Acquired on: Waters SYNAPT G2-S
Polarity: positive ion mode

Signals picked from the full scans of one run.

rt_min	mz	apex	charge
0.21	151.916	7.3e2	-
0.61	141.952	7.4e2	-
0.79	141.953	7.1e2	-
1.05	84.952	8.0e2	-
1.06	214.913	1.1e3	-
1.07	230.887	8.6e2	-
1.18	97.961	2.2e3	1
1.18	141.952	7.0e2	-
1.22	103.032	1.1e3	-
1.23	162.107	1.7e4	1
1.30	133.921	8.3e2	-
1.31	131.923	1.8e3	-
1.57	72.929	8.4e2	-
1.89	72.929	7.3e2	-
2.04	141.952	8.5e2	-
2.17	280.095	1.1e3	-
2.33	96.953	6.5e2	-
2.62	141.951	9.2e2	-
2.90	141.952	6.6e2	-
3.52	280.095	1.4e3	-
3.56	141.952	6.6e2	-
3.77	191.138	7.0e2	-
4.50	173.073	6.5e2	-
4.94	137.981	7.2e2	-
4.98	214.913	7.1e2	-
5.01	217.101	2.8e3	-
5.29	157.077	8.2e2	-
5.32	219.050	1.0e3	-
5.50	261.129	1.6e3	-
5.71	275.047	6.9e2	-
5.77	113.957	9.8e2	-
5.82	316.212	6.7e2	-
5.85	283.174	6.9e2	1
5.86	305.157	1.1e3	-
6.19	327.202	1.1e3	-
6.20	349.185	1.0e3	-
6.20	301.075	7.8e2	-
6.33	191.138	7.2e2	-
6.45	213.105	1.8e3	-
6.47	217.101	7.3e2	-
6.49	393.214	1.2e3	1
6.50	371.230	1.7e3	-
6.51	388.258	8.6e2	-
6.52	216.124	6.7e2	-
6.65	215.121	1.3e4	-
6.66	216.125	1.5e3	-
6.66	277.094	8.5e2	-
6.71	84.952	7.1e2	-
6.74	217.100	7.8e2	-
6.76	432.287	1.1e3	1
6.76	415.259	1.4e3	1
6.76	437.243	1.2e3	-
6.96	459.289	1.1e3	1
6.96	481.272	9.9e2	1
6.97	476.316	1.6e3	1
7.04	217.103	6.6e2	-
7.07	301.075	6.5e2	-
7.11	520.344	1.4e3	-
7.12	525.300	8.7e2	-
7.15	98.954	6.5e2	-
7.16	84.952	6.9e2	-
7.25	564.374	1.4e3	-
7.35	608.403	1.0e3	-
7.43	280.095	1.5e3	1
7.43	191.138	7.9e2	-
7.48	287.145	6.8e2	-
7.54	84.952	7.2e2	-
7.60	182.185	8.2e3	-
7.61	183.188	1.3e3	-
7.61	272.154	8.3e2	-
7.62	137.035	6.8e2	-
7.62	271.150	4.7e3	-
7.66	289.140	1.2e3	-
7.67	273.166	3.2e4	1
7.67	335.139	1.1e3	-
7.72	218.106	9.1e2	-
7.72	97.961	8.2e2	-
7.73	240.089	1.6e3	1
7.74	173.075	5.4e3	1
7.74	155.064	2.9e3	1
7.74	239.086	1.3e4	-
7.74	217.103	5.5e3	-
7.75	111.037	1.3e3	-
7.77	230.141	9.9e2	-
7.78	158.184	9.5e2	-
7.80	243.117	9.8e2	-
7.81	229.138	8.6e3	-
7.81	291.111	7.0e2	-
7.87	511.338	6.6e2	2
7.96	227.055	6.5e2	-
8.02	301.075	9.6e2	-
8.06	185.109	3.2e3	-
8.08	96.953	2.0e3	-
8.10	258.137	1.3e3	-
8.11	274.200	1.6e3	-
8.12	257.133	9.8e3	-
8.13	236.164	1.9e3	-
8.16	98.954	1.0e3	-
8.20	177.122	1.4e3	1
8.25	255.118	2.3e3	1
